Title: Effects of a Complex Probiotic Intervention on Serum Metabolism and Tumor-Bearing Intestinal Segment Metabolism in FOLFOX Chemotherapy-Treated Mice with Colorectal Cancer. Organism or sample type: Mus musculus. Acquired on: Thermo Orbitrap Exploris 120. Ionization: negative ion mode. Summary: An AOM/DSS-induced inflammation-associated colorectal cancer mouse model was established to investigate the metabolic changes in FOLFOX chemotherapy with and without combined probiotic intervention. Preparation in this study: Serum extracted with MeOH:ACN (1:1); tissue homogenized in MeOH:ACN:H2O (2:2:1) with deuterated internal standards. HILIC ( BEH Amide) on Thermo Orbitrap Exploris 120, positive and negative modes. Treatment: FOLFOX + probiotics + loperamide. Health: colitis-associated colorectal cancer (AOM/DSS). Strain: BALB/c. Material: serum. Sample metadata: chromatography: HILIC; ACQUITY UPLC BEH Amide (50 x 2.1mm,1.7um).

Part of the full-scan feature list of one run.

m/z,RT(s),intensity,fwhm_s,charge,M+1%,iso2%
248.972,12,2.5e5,3,-,-,-
365.031,13,2.0e6,3,-,-,-
229.017,13,1.8e6,3,-,-,-
291.035,13,1.7e6,3,-,-,-
234.973,13,1.6e6,5,-,-,-
73.029,13,1.2e6,6,-,-,-
351.053,14,1.2e6,3,-,-,-
495.311,14,1.0e6,3,-,-,-
275.021,16,7.0e5,5,-,-,-
333.205,18,1.6e6,3,-,-,-
199.169,19,1.4e6,4,-,-,-
780.586,20,1.5e6,3,-,-,-
777.561,20,1.1e6,5,-,-,-
1088.819,20,1.7e6,3,-,-,-
1090.834,20,1.5e6,3,-,-,-
305.239,21,1.8e6,5,-,-,-
1086.804,21,1.7e6,3,-,-,-
1112.820,21,1.1e6,3,-,-,-
296.267,22,1.8e6,3,-,-,-
599.441,22,1.8e6,3,-,-,-
293.248,22,1.6e6,5,-,-,-
70.312,22,1.9e6,5,-,-,-
605.455,23,1.5e6,5,-,-,-
79.957,23,1.3e6,5,-,-,-
116.928,24,1.6e6,7,-,-,-
1021.794,24,1.1e6,4,-,-,-
415.178,24,6.8e5,4,-,-,-
1078.798,25,2.0e6,2,-,-,-
857.512,25,1.5e6,2,-,-,-
881.514,25,1.2e6,2,-,-,-
205.034,25,9.6e5,3,-,-,-
346.168,26,2.0e6,2,-,-,-
235.133,26,1.6e6,4,-,-,-
349.201,26,1.6e6,7,-,-,-
555.439,26,1.5e6,7,-,-,-
617.367,26,8.5e5,3,-,-,-
146.965,26,6.0e5,2,-,-,-
501.393,26,5.9e5,6,-,-,-
447.346,26,5.5e5,3,-,-,-
505.425,26,4.7e5,4,-,-,-
196.028,27,1.5e6,3,-,-,-
577.372,27,9.2e5,3,-,-,-
155.001,27,9.1e5,14,-,-,-
155.107,27,8.9e5,3,-,-,-
579.388,27,8.4e5,3,-,-,-
347.185,27,8.2e5,4,-,-,-
780.482,27,8.1e5,3,-,-,-
253.180,27,3.4e5,4,-,-,-
429.299,28,2.0e6,2,-,-,-
242.048,28,1.1e6,3,-,-,-
553.372,28,1.1e6,3,-,-,-
725.555,28,9.9e5,3,-,-,-
865.641,28,6.3e5,6,-,-,-
417.145,28,5.7e5,3,-,-,-
415.147,28,5.0e5,3,-,-,-
413.179,28,4.0e5,3,-,-,-
393.226,28,3.6e5,5,-,-,-
286.958,28,3.5e5,3,-,-,-
507.440,28,3.0e5,3,-,-,-
836.477,28,2.0e6,4,1,50,-
182.824,28,1.7e6,3,-,-,-
393.163,28,1.3e6,2,-,-,-
395.161,28,1.2e6,2,-,-,-
781.484,28,1.2e6,3,1,49,85
840.492,28,1.1e6,4,1,41,-
178.843,28,9.7e5,4,-,-,-
987.639,28,9.4e5,3,1,51,-
184.822,28,9.2e5,3,-,-,-
153.019,28,9.2e5,4,-,-,-
180.841,28,9.0e5,4,-,-,-
697.523,28,8.3e5,3,-,-,-
180.826,28,8.3e5,3,-,-,-
784.482,28,8.2e5,3,-,-,-
433.140,28,8.2e5,3,-,-,-
711.538,28,7.4e5,3,-,-,-
709.523,28,6.9e5,3,-,-,-
243.043,28,6.6e5,4,-,-,-
142.917,28,6.5e5,4,-,-,-
198.798,28,6.1e5,3,-,-,-
959.607,28,5.7e5,3,1,64,-
529.424,28,5.6e5,5,-,-,-
162.840,28,5.3e5,3,-,-,-
174.055,28,4.8e5,3,-,-,-
860.479,28,4.6e5,3,-,-,-
445.122,28,4.1e5,3,-,-,-
284.960,28,3.0e5,3,-,-,-
455.315,29,1.8e6,3,1,33,-
129.091,29,1.6e6,4,-,-,-
871.687,29,1.4e6,7,1,63,-
869.672,29,9.4e5,5,1,55,-
352.220,29,9.3e5,4,-,-,-
431.142,29,8.2e5,3,-,-,-
890.507,29,7.7e5,6,1,41,-
888.507,29,6.1e5,5,1,50,-
403.188,29,5.9e5,4,-,-,-
862.478,29,5.7e5,3,1,58,-
248.091,29,5.7e5,3,-,-,-
140.986,29,5.2e5,6,-,-,-
874.608,29,4.2e5,4,-,-,-
199.133,29,3.9e5,4,-,-,-
197.042,29,3.3e5,4,-,-,-
217.002,30,9.3e5,9,-,-,-
846.576,30,9.2e5,5,-,-,-
271.976,30,6.6e5,5,-,-,-
900.629,30,6.3e5,3,1,51,-
792.574,30,6.3e5,7,1,47,-
273.974,30,5.3e5,5,-,-,-
163.112,30,5.2e5,4,-,-,-
312.253,30,4.5e5,3,-,-,-
76.970,30,4.4e5,7,-,-,-
843.656,30,3.5e5,5,-,-,-
789.609,30,3.4e5,6,-,-,-
886.477,30,3.2e5,6,-,-,-
222.764,30,2.9e5,5,-,-,-
151.947,30,2.7e5,8,-,-,-
359.185,30,1.5e6,4,1,27,-
819.550,30,1.2e6,8,-,-,-
172.957,30,5.3e5,6,-,-,-
496.271,30,4.9e5,7,-,-,-
125.035,30,4.7e5,3,-,-,-
473.361,30,4.5e5,12,-,-,-
926.606,30,4.1e5,5,-,-,-
769.543,30,4.0e5,6,-,-,-
759.562,30,3.5e5,4,-,-,-
178.050,30,2.7e5,3,-,-,-
225.112,31,1.2e6,3,-,-,-
714.550,31,6.3e5,3,-,-,-
210.007,31,3.7e5,4,-,-,-
783.516,31,3.6e5,5,-,-,-
169.849,31,3.5e5,5,-,-,-
908.676,32,1.4e6,3,-,-,-
912.572,32,1.3e6,3,-,-,-
531.298,32,9.0e5,4,1,30,-
168.102,32,8.5e5,3,-,-,-
188.042,32,7.3e5,3,-,-,-
145.036,32,7.0e5,3,-,-,-
295.154,32,6.9e5,3,-,-,-
262.094,32,6.7e5,4,-,-,-
573.450,32,5.6e5,8,-,-,-
179.107,32,3.4e5,4,-,-,-
429.284,32,2.3e5,5,-,-,-
403.268,32,2.0e5,3,-,-,-
854.627,32,1.8e6,3,1,46,-
895.578,32,1.4e6,3,1,54,-
164.034,32,1.1e6,3,-,-,-
147.029,32,8.9e5,4,-,-,-
209.081,32,6.0e5,4,-,-,-
875.597,32,4.8e5,3,-,-,-
213.975,32,4.4e5,3,-,-,-
912.507,32,4.0e5,5,-,-,-
106.041,32,3.7e5,6,-,-,-
1064.821,32,2.5e5,6,-,-,-
157.086,32,2.1e5,3,-,-,-
80.965,32,2.1e5,3,-,-,-
99.179,33,1.6e6,3,-,-,-
867.550,33,1.4e6,4,-,-,-
832.615,33,1.4e6,3,1,46,-
307.201,33,1.3e6,3,1,21,-
249.076,33,1.2e6,7,2,40,-
958.645,33,1.1e6,3,-,-,-
99.290,33,8.9e5,3,-,-,-
89.175,33,7.4e5,3,-,-,-
834.633,33,6.3e5,3,-,-,-
154.947,33,5.4e5,22,-,-,-
497.165,33,5.2e5,3,-,-,-
257.076,33,5.2e5,3,-,-,-
241.143,33,4.1e5,12,-,-,-
293.086,33,2.4e5,4,-,-,-
243.159,33,2.3e5,6,-,-,-
86.172,34,1.6e6,3,-,-,-
96.175,34,1.6e6,3,-,-,-
764.557,34,1.5e6,3,1,60,-
788.557,34,9.6e5,3,1,51,-
201.112,34,8.5e5,9,-,-,-
327.107,34,8.3e5,8,-,-,-
862.556,34,6.4e5,2,-,-,-
159.065,34,5.8e5,8,-,-,-
89.399,34,5.6e5,3,-,-,-
86.620,34,5.1e5,3,-,-,-
85.836,34,4.8e5,3,-,-,-
967.601,34,4.4e5,3,-,-,-
345.205,34,4.2e5,3,-,-,-
551.466,34,3.9e5,7,-,-,-
93.509,34,1.9e6,3,-,-,-
83.057,34,1.8e6,3,-,-,-
845.563,34,1.7e6,5,-,-,-
365.195,34,1.6e6,8,-,-,-
762.542,34,1.6e6,3,-,-,-
770.509,34,1.6e6,3,1,30,-
838.556,34,1.5e6,3,1,41,-
86.284,34,1.5e6,3,-,-,-
83.505,34,1.5e6,3,-,-,-
924.555,34,1.4e6,3,1,39,-
262.144,34,1.4e6,6,-,-,-
577.481,34,1.4e6,5,1,40,-
810.506,34,1.3e6,3,1,56,-
952.586,34,1.2e6,3,1,49,-
575.466,34,1.2e6,9,1,51,-
86.508,34,1.0e6,4,-,-,-
926.567,34,9.7e5,3,-,-,-
954.605,34,9.1e5,5,1,46,-
823.564,34,7.6e5,5,-,-,-
86.396,34,7.2e5,3,-,-,-
336.147,34,6.8e5,7,-,-,-
956.620,34,6.3e5,5,1,75,-
86.732,34,5.9e5,3,-,-,-
175.097,34,5.3e5,5,-,-,-
943.596,34,4.1e5,7,-,-,-
758.510,34,3.4e5,3,-,-,-
180.033,34,3.2e5,5,-,-,-
476.276,34,3.2e5,7,-,-,-
294.178,34,3.1e5,11,-,-,-
293.032,34,3.0e5,4,-,-,-
791.575,34,2.5e5,3,-,-,-
732.494,35,1.8e6,3,1,53,-
228.159,35,1.7e6,8,-,-,-
93.621,35,1.4e6,4,-,-,-
708.493,35,1.3e6,5,1,52,-
83.170,35,1.2e6,4,-,-,-
718.479,35,1.2e6,3,-,-,-
80.391,35,1.1e6,3,-,-,-
267.123,35,1.1e6,7,-,-,-
93.733,35,8.1e5,3,-,-,-
83.618,35,8.0e5,5,-,-,-
364.178,35,7.4e5,7,1,40,-
744.494,35,7.1e5,3,-,-,-
640.874,35,7.0e5,4,-,-,-
83.281,35,6.7e5,4,-,-,-
145.086,35,6.3e5,6,-,-,-
535.398,35,6.2e5,3,-,-,-
227.128,35,5.0e5,11,-,-,-
579.495,35,3.9e5,5,-,-,-
179.070,35,3.3e5,4,-,-,-
734.509,36,1.3e6,5,1,58,-
241.082,36,1.3e6,3,-,-,-
694.479,36,8.4e5,5,1,48,-
92.288,36,3.5e5,3,-,-,-
109.040,36,3.0e5,5,-,-,-
537.413,36,2.7e5,3,-,-,-
91.066,36,1.1e6,5,-,-,-
626.858,36,9.4e5,5,2,87,-
397.330,36,4.4e5,4,-,-,-
520.406,36,4.4e5,6,-,-,-
223.027,36,2.4e5,11,-,-,-
799.557,37,9.0e5,5,-,-,-
234.063,37,6.5e5,6,-,-,-
520.245,37,5.6e5,17,-,-,-
247.071,37,5.1e5,8,-,-,-
497.248,38,4.5e5,15,-,-,-
958.633,38,3.6e5,3,-,-,-
151.039,38,1.7e6,6,-,-,-
770.566,38,1.6e6,3,1,32,-
463.341,38,1.5e6,3,-,-,-
696.493,38,1.5e6,3,-,-,-
776.521,38,1.3e6,3,1,59,-
712.526,38,1.3e6,4,-,-,-
367.211,38,1.3e6,18,-,-,-
80.951,38,1.3e6,3,-,-,-
142.060,38,1.3e6,5,-,-,-
329.174,38,1.3e6,3,-,-,-
82.504,38,1.2e6,3,-,-,-
145.050,38,1.2e6,5,-,-,-
161.998,38,1.2e6,4,-,-,-
904.587,38,1.2e6,5,1,58,-
214.144,38,1.2e6,5,-,-,-
674.510,38,1.2e6,3,-,-,-
79.614,38,1.1e6,3,-,-,-
457.330,38,1.1e6,3,-,-,-
163.039,38,1.1e6,11,-,-,-
119.034,38,1.1e6,9,-,-,-
784.619,38,1.0e6,3,1,39,-
672.495,38,1.0e6,3,-,-,-
77.836,38,1.0e6,3,-,-,-
77.612,38,9.7e5,3,-,-,-
80.727,38,9.7e5,5,-,-,-
796.585,38,8.7e5,3,-,-,-
712.489,38,8.6e5,3,-,-,-
876.555,38,8.4e5,5,1,57,-
684.494,38,7.5e5,3,-,-,-
79.390,38,7.5e5,3,-,-,-
266.138,38,7.4e5,4,-,-,-
287.007,38,7.2e5,4,-,-,-
389.268,38,7.0e5,4,-,-,-
736.488,38,6.9e5,3,-,-,-
82.056,38,6.9e5,3,-,-,-
729.524,38,6.9e5,3,-,-,-
810.631,38,6.6e5,6,-,-,-
88.064,38,6.3e5,5,-,-,-
85.171,38,6.2e5,4,-,-,-
82.280,38,6.0e5,3,-,-,-
183.102,38,5.8e5,5,-,-,-
944.588,38,5.7e5,5,-,-,-
916.558,38,5.7e5,5,-,-,-
252.159,38,5.7e5,4,-,-,-
199.060,38,5.3e5,4,-,-,-
317.211,38,5.1e5,5,-,-,-
86.024,38,4.7e5,5,-,-,-
359.185,38,4.5e5,4,-,-,-
710.508,38,4.4e5,4,-,-,-
499.245,38,4.1e5,9,-,-,-
760.487,38,4.0e5,6,-,-,-
325.200,38,3.7e5,5,-,-,-
493.388,38,3.5e5,5,-,-,-
267.159,38,3.2e5,8,-,-,-
512.267,39,2.0e6,6,-,-,-
883.531,39,2.0e6,7,1,55,-
351.216,39,1.9e6,7,-,-,-
283.190,39,1.9e6,5,-,-,-
331.190,39,1.6e6,5,-,-,-
329.232,39,1.5e6,5,-,-,-
906.607,39,1.5e6,4,1,55,-
860.561,39,1.5e6,3,1,50,-
945.631,39,1.5e6,3,1,69,44
513.269,39,1.3e6,5,-,-,-
147.011,39,1.3e6,8,-,-,-
147.044,39,1.2e6,3,-,-,-
299.221,39,1.1e6,3,-,-,-
688.489,39,1.1e6,3,-,-,-
878.575,39,1.1e6,4,-,-,-
690.504,39,1.1e6,3,-,-,-
519.403,39,9.9e5,8,-,-,-
269.247,39,9.6e5,5,-,-,-
894.566,39,9.2e5,3,1,57,-
920.582,39,8.9e5,3,-,-,-
349.201,39,8.8e5,4,-,-,-
297.206,39,8.2e5,3,-,-,-
153.019,39,7.7e5,4,-,-,-
327.217,39,7.6e5,8,-,-,-
307.093,39,7.5e5,3,-,-,-
892.554,39,7.3e5,3,-,-,-
309.279,39,7.0e5,7,-,-,-
379.248,39,6.7e5,5,-,-,-
795.548,39,6.3e5,4,-,-,-
166.050,39,5.9e5,5,-,-,-
107.050,39,5.8e5,4,-,-,-
393.227,39,5.8e5,5,-,-,-
248.128,39,5.6e5,5,-,-,-
391.211,39,5.0e5,7,-,-,-
199.133,39,4.8e5,5,-,-,-
145.014,39,4.7e5,9,-,-,-
213.011,39,4.3e5,7,-,-,-
257.238,39,4.2e5,8,-,-,-
591.460,39,4.1e5,12,-,-,-
213.112,39,4.0e5,7,-,-,-
549.450,39,4.0e5,7,-,-,-
547.434,39,3.9e5,8,-,-,-
237.112,39,3.8e5,5,-,-,-
254.219,39,3.6e5,4,-,-,-
507.221,39,3.5e5,6,-,-,-
491.372,39,3.5e5,6,-,-,-
472.245,39,3.5e5,12,-,-,-
162.022,39,3.4e5,8,-,-,-
127.948,39,3.4e5,9,-,-,-
311.294,39,3.3e5,5,-,-,-
381.190,39,3.1e5,5,-,-,-
309.205,39,3.1e5,5,-,-,-
105.019,39,3.0e5,9,-,-,-
115.003,39,2.6e5,11,-,-,-
377.232,40,1.8e6,5,1,20,-
157.086,40,1.7e6,5,-,-,-
75.008,40,1.7e6,7,-,-,-
245.117,40,1.5e6,5,-,-,-
496.245,40,1.4e6,19,-,-,-
226.144,40,1.3e6,5,-,-,-
101.060,40,9.9e5,5,-,-,-
349.149,40,8.2e5,4,-,-,-
161.045,40,7.6e5,23,-,-,-
269.175,40,7.4e5,4,-,-,-
249.148,40,7.0e5,7,-,-,-
557.286,40,6.8e5,4,-,-,-
119.016,40,6.7e5,9,-,-,-
395.242,40,6.6e5,5,-,-,-
521.419,40,6.6e5,9,-,-,-
994.617,40,6.3e5,3,-,-,-
593.476,40,6.3e5,9,-,-,-
381.263,40,5.9e5,3,-,-,-
888.593,40,5.3e5,8,1,68,-
175.024,40,5.0e5,16,-,-,-
76.970,40,4.6e5,6,-,-,-
349.237,40,3.8e5,3,-,-,-
857.515,40,3.7e5,9,-,-,-
249.024,40,3.7e5,9,-,-,-
130.087,40,3.6e5,5,-,-,-
517.387,40,3.1e5,8,-,-,-
83.013,40,3.0e5,8,-,-,-
447.168,40,2.9e5,11,-,-,-
103.040,40,2.6e5,12,-,-,-
898.576,40,1.9e6,5,1,59,-
355.087,40,1.8e6,5,-,-,-
237.060,40,1.6e6,8,-,-,-
509.238,40,1.5e6,4,1,27,-
761.578,40,1.2e6,7,1,49,-
531.271,40,1.1e6,7,1,34,-
555.271,40,1.1e6,6,1,30,-
299.076,40,1.0e6,4,-,-,-
914.549,40,9.5e5,5,1,56,-
962.630,40,8.1e5,5,1,49,43
511.253,40,8.0e5,5,-,-,-
214.057,40,6.9e5,2,-,-,-
427.195,40,5.2e5,6,-,-,-
